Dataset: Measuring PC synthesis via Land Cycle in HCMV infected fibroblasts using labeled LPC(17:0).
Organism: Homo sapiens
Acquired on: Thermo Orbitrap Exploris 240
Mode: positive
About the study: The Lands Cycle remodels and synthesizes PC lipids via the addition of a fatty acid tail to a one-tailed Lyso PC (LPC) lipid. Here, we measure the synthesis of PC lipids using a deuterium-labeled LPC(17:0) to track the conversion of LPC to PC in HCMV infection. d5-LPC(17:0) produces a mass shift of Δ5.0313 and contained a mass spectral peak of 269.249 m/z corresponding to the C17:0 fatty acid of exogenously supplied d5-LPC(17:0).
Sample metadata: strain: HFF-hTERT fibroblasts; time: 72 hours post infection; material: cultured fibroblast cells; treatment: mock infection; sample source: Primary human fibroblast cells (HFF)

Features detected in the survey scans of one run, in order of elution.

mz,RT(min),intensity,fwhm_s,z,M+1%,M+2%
810.755,11.98,2.6e5,11,1,58,21
697.589,11.98,2.4e5,4,1,49,17
776.728,11.98,2.3e5,4,1,64,18
692.634,11.98,2.3e5,5,1,60,22
786.712,11.98,1.2e5,4,1,40,-
762.712,11.98,9.0e4,6,2,55,-
758.681,11.98,7.0e4,3,-,-,-
800.728,12.00,4.5e5,4,1,59,21
886.786,12.00,1.5e5,9,1,59,-
370.355,12.01,4.8e5,4,-,-,-
708.665,12.01,2.3e5,4,1,47,-
687.547,12.01,1.8e5,4,1,57,-
948.733,12.01,5.4e4,6,-,-,-
647.458,12.01,5.3e4,18,-,-,-
736.697,12.02,2.8e5,4,1,54,-
948.801,12.02,1.5e5,6,1,63,-
1032.896,12.02,8.7e4,6,1,62,-
1320.158,12.02,8.6e4,3,1,127,-
722.681,12.02,8.5e4,4,1,74,-
953.758,12.02,6.0e4,5,-,-,-
895.715,12.03,2.1e5,8,1,61,-
633.558,12.03,1.9e5,5,1,46,-
712.697,12.03,6.6e4,4,-,-,-
920.863,12.04,5.4e5,8,1,64,22
916.833,12.04,4.6e5,9,1,65,-
930.848,12.04,2.2e5,9,1,59,-
878.818,12.04,7.7e4,8,1,56,-
947.729,12.04,6.1e4,11,-,-,-
841.726,12.05,1.9e5,7,1,56,24
924.801,12.10,3.4e5,7,1,66,-
1648.447,12.10,1.5e5,3,1,73,62
1008.895,12.11,2.5e5,6,1,65,-
800.728,12.11,2.2e5,4,1,59,-
929.756,12.11,9.4e4,8,1,74,-
724.696,12.11,8.4e4,4,1,60,-
704.516,12.11,7.6e4,21,-,-,-
1646.448,12.11,7.0e4,4,1,132,-
749.775,12.11,6.4e4,5,-,-,-
967.852,12.11,6.3e4,12,-,-,-
696.665,12.11,6.0e4,3,-,-,-
949.890,12.11,5.9e4,6,-,-,-
994.880,12.11,5.7e4,7,-,-,-
659.574,12.12,5.5e5,4,1,58,14
738.712,12.12,4.2e5,4,1,57,13
654.618,12.12,3.1e5,4,1,45,-
716.634,12.12,1.6e5,4,1,55,-
554.348,12.12,5.2e4,13,-,-,-
721.589,12.13,9.8e4,4,1,55,-
748.609,12.13,6.7e4,4,-,-,-
973.744,12.13,6.5e4,5,-,-,-
942.848,12.14,4.7e5,6,1,66,-
927.813,12.14,3.1e5,6,-,-,-
867.741,12.14,2.7e5,6,1,69,-
921.731,12.14,2.0e5,8,1,61,-
742.650,12.14,1.7e5,5,1,62,-
826.743,12.14,1.6e5,4,1,54,-
912.801,12.14,8.5e4,16,-,-,-
692.634,12.15,4.0e5,11,1,59,17
747.605,12.15,7.9e4,4,-,-,-
447.156,12.15,5.3e4,21,-,-,-
698.593,12.16,1.8e5,10,-,-,-
772.274,12.16,6.4e4,21,-,-,-
728.667,12.16,6.0e4,9,-,-,-
829.726,12.17,4.9e5,5,1,72,15
894.848,12.17,3.4e5,6,1,74,28
866.818,12.17,1.7e5,5,1,67,31
1034.912,12.17,9.6e4,5,-,-,-
880.832,12.17,8.9e4,6,-,-,-
996.895,12.17,7.9e4,3,-,-,-
913.804,12.17,6.0e4,13,-,-,-
845.700,12.18,8.4e4,4,1,48,-
1035.914,12.21,7.4e4,6,-,-,-
405.210,12.21,6.3e4,12,-,-,-
776.728,12.24,4.4e5,6,1,62,19
888.802,12.24,3.5e5,8,1,69,-
750.619,12.24,1.1e5,23,1,59,-
893.757,12.24,1.0e5,8,-,-,-
834.713,12.24,9.7e4,11,1,61,-
762.712,12.24,8.8e4,6,1,55,-
764.728,12.24,8.5e4,10,-,-,-
697.589,12.25,3.4e5,10,-,-,-
734.681,12.25,7.9e4,4,-,-,-
938.893,12.25,5.2e4,4,-,-,-
685.590,12.26,6.5e4,11,-,-,-
680.634,12.27,8.1e4,8,-,-,-
660.353,12.27,5.2e4,4,-,-,-
686.593,12.27,5.1e4,5,-,-,-
892.833,12.28,5.2e5,6,1,72,-
642.618,12.28,4.1e5,5,1,46,13
906.848,12.28,2.3e5,8,1,75,-
871.715,12.28,1.7e5,6,1,59,-
663.548,12.28,1.3e5,5,1,39,-
1480.326,12.28,1.2e5,4,1,126,83
923.732,12.28,6.1e4,14,1,86,-
550.217,12.28,5.9e4,65,-,-,-
1322.174,12.28,5.2e4,3,-,-,-
1267.203,12.29,3.4e5,4,1,105,55
1351.297,12.29,2.5e5,3,1,83,57
712.697,12.29,2.3e5,4,1,50,-
1897.745,12.29,2.0e5,3,1,76,-
803.747,12.29,1.4e5,5,-,-,-
723.605,12.29,1.1e5,6,1,57,-
1251.178,12.29,1.1e5,3,-,-,-
698.682,12.29,8.6e4,3,-,-,-
1037.851,12.29,6.4e4,4,1,86,-
512.264,12.29,5.6e4,47,-,-,-
718.650,12.30,2.4e5,4,1,48,-
684.666,12.30,1.6e5,4,1,70,-
802.743,12.31,1.6e5,5,-,-,-
415.212,12.31,5.4e4,15,-,-,-
932.864,12.32,3.8e5,6,1,68,-
712.645,12.32,1.3e5,3,1,41,-
931.772,12.32,1.0e5,7,-,-,-
1507.347,12.32,9.2e4,6,1,63,-
577.519,12.32,8.4e4,11,-,-,-
506.420,12.32,7.9e4,3,-,-,-
538.163,12.32,6.0e4,63,-,-,-
844.744,12.32,5.4e4,5,-,-,-
551.356,12.32,5.2e4,18,-,-,-
926.817,12.33,4.2e5,14,1,73,-
1298.174,12.33,3.5e5,3,1,105,61
1293.218,12.33,2.1e5,3,1,112,51
1721.466,12.33,9.9e4,4,1,129,-
949.744,12.33,9.4e4,8,-,-,-
454.374,12.33,7.8e4,14,-,-,-
537.535,12.33,7.5e4,8,-,-,-
258.270,12.33,6.9e4,9,-,-,-
454.397,12.33,6.8e4,21,-,-,-
462.146,12.34,6.2e4,32,-,-,-
701.253,12.35,5.9e4,9,-,-,-
710.681,12.36,5.4e5,6,1,57,-
695.645,12.36,2.1e5,6,-,-,-
724.697,12.36,1.8e5,6,1,71,-
897.731,12.36,1.8e5,8,1,67,-
1532.358,12.36,1.5e5,5,1,108,72
950.817,12.36,1.5e5,7,1,60,-
1974.784,12.36,1.4e5,4,1,139,106
1403.327,12.36,1.0e5,4,1,109,81
682.649,12.36,9.9e4,4,-,-,-
950.748,12.36,7.7e4,6,-,-,-
908.259,12.36,5.8e4,55,-,-,-
741.577,12.37,1.4e5,6,1,57,-
1063.867,12.37,9.8e4,5,1,56,-
651.607,12.37,7.1e4,3,-,-,-
803.547,12.37,6.1e4,3,-,-,-
1340.165,12.37,5.5e4,4,-,-,-
689.563,12.38,3.4e5,6,1,61,20
838.786,12.39,2.6e5,9,1,58,-
758.567,12.39,8.6e4,5,-,-,-
1341.168,12.39,8.2e4,4,-,-,-
750.713,12.39,7.7e4,9,-,-,-
735.560,12.39,6.6e4,4,-,-,-
790.743,12.39,5.8e4,3,-,-,-
503.413,12.39,5.7e4,10,-,-,-
565.567,12.39,5.2e4,67,-,-,-
1559.378,12.41,7.3e4,4,-,-,-
489.415,12.41,7.0e4,16,-,-,-
706.649,12.41,6.1e4,5,-,-,-
843.741,12.41,5.2e4,8,-,-,-
1312.190,12.43,5.7e4,4,-,-,-
1010.910,12.44,2.9e5,4,1,67,-
930.830,12.44,2.3e5,4,-,-,-
740.728,12.44,1.7e5,4,1,48,-
914.817,12.44,1.5e5,6,1,53,-
603.535,12.44,8.0e4,12,-,-,-
975.760,12.44,7.8e4,6,-,-,-
661.590,12.45,3.0e5,6,1,44,-
923.746,12.45,2.4e5,6,1,63,-
744.666,12.45,1.1e5,5,1,72,-
932.776,12.45,8.8e4,3,-,-,-
877.727,12.46,6.6e4,9,-,-,-
864.801,12.47,5.6e5,6,1,64,24
948.895,12.47,4.6e5,6,1,79,23
952.832,12.47,1.6e5,8,1,86,-
869.757,12.47,1.4e5,7,-,-,-
870.759,12.47,1.3e5,6,1,32,-
828.759,12.47,9.4e4,4,1,84,-
976.764,12.47,5.3e4,6,-,-,-
1036.926,12.48,8.1e4,9,1,97,-
907.851,12.48,7.1e4,4,-,-,-
699.605,12.50,5.6e5,5,1,50,14
764.729,12.50,1.2e5,8,1,53,-
736.697,12.50,9.7e4,4,1,38,-
906.848,12.50,6.2e4,8,-,-,-
383.367,12.50,5.9e4,3,-,-,-
715.579,12.50,5.8e4,5,1,49,-
721.661,12.50,5.4e4,3,-,-,-
1796.484,12.54,7.7e4,5,1,78,68
940.832,12.54,7.0e4,10,1,68,-
890.817,12.55,3.9e5,8,-,-,-
895.774,12.57,1.2e5,8,-,-,-
770.681,12.58,1.4e5,4,1,53,-
854.775,12.58,8.5e4,4,-,-,-
775.637,12.58,5.3e4,4,1,73,-
891.821,12.59,2.4e5,10,-,-,-
682.650,12.59,1.2e5,8,1,62,-
451.361,12.59,8.7e4,16,-,-,-
675.605,12.59,8.5e4,4,1,47,-
855.778,12.59,8.1e4,4,-,-,-
754.742,12.59,5.3e4,5,-,-,-
928.833,12.60,5.5e5,9,1,69,-
1012.926,12.60,5.0e5,4,1,70,29
922.879,12.60,4.1e5,3,1,67,17
974.908,12.60,3.7e5,13,1,59,-
857.757,12.60,3.5e5,4,1,64,18
894.849,12.60,1.9e5,3,1,66,-
687.605,12.60,1.8e5,9,1,58,-
970.879,12.60,1.6e5,6,1,67,-
933.788,12.60,1.5e5,10,1,68,20
1000.926,12.60,1.5e5,3,1,67,-
908.864,12.60,1.4e5,4,-,-,-
765.578,12.60,1.3e5,8,-,-,-
998.911,12.60,1.3e5,5,1,53,-
1052.864,12.60,1.3e5,5,1,61,-
750.559,12.60,8.4e4,6,1,40,-
740.677,12.60,7.9e4,10,1,52,-
1317.115,12.60,7.6e4,4,1,87,101
873.733,12.60,5.6e4,6,-,-,-
923.844,12.60,5.5e4,4,-,-,-
703.583,12.60,5.5e4,16,-,-,-
966.848,12.60,5.3e4,6,1,88,-
766.744,12.62,2.1e5,5,1,53,25
916.833,12.62,1.8e5,9,1,59,-
978.848,12.62,9.7e4,9,1,60,-
968.770,12.62,9.3e4,13,1,61,24
1024.963,12.62,5.7e4,4,-,-,-
790.744,12.62,5.3e4,4,-,-,-
663.609,12.63,5.3e4,6,-,-,-
720.666,12.65,2.8e5,5,1,53,21
804.759,12.65,2.7e5,5,1,68,23
725.621,12.66,2.0e5,5,1,62,-
899.746,12.69,8.9e4,5,1,66,-
920.864,12.71,4.1e5,5,1,52,-
1040.949,12.71,5.7e4,4,-,-,-
425.174,12.73,8.8e4,26,-,-,-
1038.943,12.74,1.5e5,5,1,79,-
1320.133,12.74,5.7e4,11,-,-,-
946.879,12.75,3.9e5,6,1,61,-
954.848,12.75,2.2e5,6,1,82,-
959.804,12.75,7.1e4,5,1,71,-
1869.505,12.75,5.7e4,3,1,133,-
712.697,12.76,5.7e4,4,-,-,-
754.744,12.77,5.2e5,5,1,58,16
740.728,12.77,1.1e5,4,1,44,-
925.762,12.77,1.0e5,6,1,60,-
746.681,12.77,7.9e4,8,1,73,-
670.649,12.78,2.0e5,4,1,45,-
691.579,12.78,6.9e4,4,-,-,-
1328.222,12.78,6.3e4,4,1,126,-
866.817,12.80,1.1e5,11,1,68,-
830.775,12.80,7.5e4,8,-,-,-
696.666,12.84,5.5e5,5,1,51,13
1014.942,12.85,5.4e5,6,1,61,26
935.804,12.85,1.6e5,9,1,78,27
766.744,12.85,1.3e5,4,1,59,-
738.712,12.85,1.1e5,3,1,35,-
1001.930,12.85,9.8e4,8,-,-,-
717.594,12.85,7.3e4,4,1,56,-
892.833,12.86,1.5e5,9,-,-,-
893.836,12.90,1.1e5,6,-,-,-
1345.146,12.90,1.0e5,17,1,85,-
772.697,12.90,9.1e4,4,1,58,-
977.930,12.90,8.1e4,6,-,-,-
856.791,12.90,7.7e4,4,1,70,-
727.636,12.96,1.1e5,6,1,60,-
981.279,12.96,8.8e4,5,2,66,-
722.682,12.97,1.8e5,4,1,42,-
806.775,12.97,1.5e5,5,1,62,21
1002.941,12.97,7.9e4,9,-,-,-
961.820,13.01,7.0e4,6,1,74,-
956.864,13.02,3.2e5,9,1,67,-
885.788,13.02,3.2e5,4,1,64,22
950.911,13.02,2.3e5,4,1,68,32
1040.958,13.02,1.6e5,6,1,71,32
922.880,13.02,1.3e5,4,1,57,-
936.894,13.02,8.8e4,6,-,-,-
1347.159,13.04,1.1e5,11,1,65,-
1429.241,13.04,6.5e4,6,1,92,-
748.697,13.10,2.5e5,4,1,55,-
832.791,13.10,2.2e5,4,1,73,23
911.804,13.10,2.0e5,6,1,64,19
976.926,13.10,1.7e5,4,1,58,-
753.652,13.10,1.4e5,5,1,51,-
948.895,13.10,1.2e5,3,-,-,-
1017.789,13.13,5.3e4,4,2,142,-
932.864,13.19,3.7e5,8,1,69,-
1016.957,13.19,2.7e5,7,1,77,31
937.820,13.19,1.0e5,7,1,80,31
546.360,13.19,6.9e4,10,-,-,-
1002.942,13.19,6.6e4,6,1,82,-
894.849,13.22,7.3e4,5,1,52,-
779.668,13.22,7.2e4,5,1,58,-
978.941,13.22,5.4e4,4,1,82,-
958.879,13.24,4.6e5,9,1,61,-
858.806,13.24,1.4e5,5,1,80,-
1373.177,13.24,1.2e5,16,-,-,-
774.713,13.24,1.2e5,5,1,54,-
1457.271,13.24,7.4e4,6,-,-,-
963.835,13.24,6.2e4,9,-,-,-
833.868,13.24,6.0e4,5,1,54,-
1028.958,13.24,6.0e4,8,-,-,-
918.848,13.25,6.0e4,7,1,59,-
1042.973,13.27,3.0e5,8,1,75,29
1374.181,13.27,1.4e5,16,-,-,-
1458.276,13.27,9.9e4,8,-,-,-
964.838,13.27,6.6e4,9,-,-,-
1029.961,13.27,5.5e4,6,-,-,-
1431.255,13.27,5.2e4,8,-,-,-
808.791,13.30,2.8e5,4,1,67,16
985.898,13.30,1.7e5,23,-,-,-
369.352,13.30,1.6e5,5,1,33,-
794.775,13.30,6.8e4,4,-,-,-
1054.299,13.30,5.8e4,3,2,93,-
729.652,13.31,2.3e5,4,1,68,19
724.697,13.31,2.2e5,4,1,56,-
559.494,13.31,5.7e4,16,-,-,-
946.879,13.39,8.4e4,18,-,-,-
978.942,13.40,3.4e5,5,1,66,28
1375.190,13.40,1.2e5,14,1,60,-
755.668,13.40,1.2e5,5,1,48,-
964.925,13.40,8.0e4,5,-,-,-
973.899,13.40,6.1e4,10,-,-,-
913.819,13.41,4.3e5,5,1,60,20
834.806,13.41,1.7e5,5,1,59,20
950.911,13.41,1.6e5,5,1,75,23
750.712,13.41,1.6e5,6,1,53,-
1459.284,13.41,7.4e4,20,1,75,-
1068.990,13.41,6.3e4,11,-,-,-
929.794,13.41,5.3e4,6,1,70,-
1092.307,13.49,9.3e4,4,2,91,-
1018.974,13.50,2.0e5,4,1,61,24
934.879,13.51,2.1e5,8,1,83,-
279.159,13.51,1.8e5,532,-,-,-
750.559,13.51,1.0e5,4,-,-,-
1093.306,13.51,7.2e4,5,2,94,-
942.848,13.51,6.7e4,9,-,-,-
978.849,13.51,5.9e4,4,-,-,-
1044.989,13.52,3.1e5,8,-,-,-
860.822,13.52,2.6e5,6,1,65,24
963.912,13.52,1.0e5,4,-,-,-
1046.996,13.52,7.3e4,6,-,-,-
1486.308,13.52,6.3e4,6,-,-,-
1030.973,13.52,5.8e4,8,1,82,-
776.728,13.54,2.6e5,5,1,60,-
781.683,13.54,1.6e5,5,1,53,-
965.851,13.55,8.2e4,8,-,-,-
960.895,13.58,4.9e5,8,1,68,38
986.910,13.58,3.9e5,7,1,70,-
1045.992,13.58,2.4e5,7,-,-,-
1071.005,13.58,1.8e5,6,1,67,28
1401.208,13.58,1.0e5,7,-,-,-
966.853,13.58,7.4e4,8,-,-,-
991.867,13.58,6.1e4,8,-,-,-
1128.816,13.62,6.1e4,4,2,116,-
1402.212,13.64,8.5e4,7,-,-,-
1403.221,13.71,8.9e4,8,-,-,-
1012.927,13.71,6.4e4,8,1,58,-
922.858,13.71,6.2e4,4,-,-,-
836.822,13.74,5.4e5,4,1,61,23
369.352,13.74,2.5e5,5,1,31,-
1032.968,13.74,6.7e4,4,1,53,-
757.683,13.75,4.8e5,5,1,54,16
752.728,13.75,4.4e5,4,1,54,21
822.806,13.75,8.5e4,5,1,79,-
794.775,13.75,6.4e4,5,-,-,-
974.910,13.75,5.7e4,11,1,68,-
948.871,13.75,5.6e4,4,-,-,-
773.657,13.75,5.3e4,4,1,67,-
936.895,13.79,9.7e4,7,1,65,-
1404.227,13.79,6.7e4,13,-,-,-
1021.993,13.79,5.9e4,4,-,-,-
1064.879,13.80,5.6e4,11,-,-,-
1020.990,13.80,5.5e4,5,-,-,-
862.837,13.82,1.7e5,5,1,70,18
980.786,13.82,9.7e4,34,1,73,-
783.699,13.83,1.0e5,6,-,-,-
784.703,13.83,8.2e4,6,-,-,-
778.744,13.84,1.6e5,5,1,66,-
962.910,13.84,1.6e5,9,1,56,35
1047.004,13.84,8.4e4,6,1,72,-
988.925,13.94,2.2e5,8,1,63,-
1073.021,13.94,1.5e5,6,1,71,-
1429.240,13.94,6.5e4,12,1,82,-
1014.942,13.95,8.1e4,8,-,-,-
991.052,13.95,5.3e4,4,1,62,-
771.699,13.95,5.2e4,4,-,-,-
1015.946,13.98,7.7e4,6,1,42,-
1099.037,13.98,6.6e4,5,1,79,-
1007.797,13.98,5.5e4,10,-,-,-
1241.843,14.03,7.8e4,4,-,-,-
1431.252,14.03,5.5e4,20,1,92,-
1240.344,14.05,6.8e4,4,2,88,-
1242.344,14.06,7.1e4,4,-,-,-
759.699,14.13,8.8e4,6,1,67,-
838.837,14.13,8.7e4,4,1,61,-
369.352,14.15,1.8e5,6,1,28,-
780.759,14.17,4.3e5,5,1,55,14
785.715,14.17,3.3e5,5,1,58,18
850.838,14.17,8.3e4,4,1,74,-
864.853,14.18,4.6e5,5,1,63,21
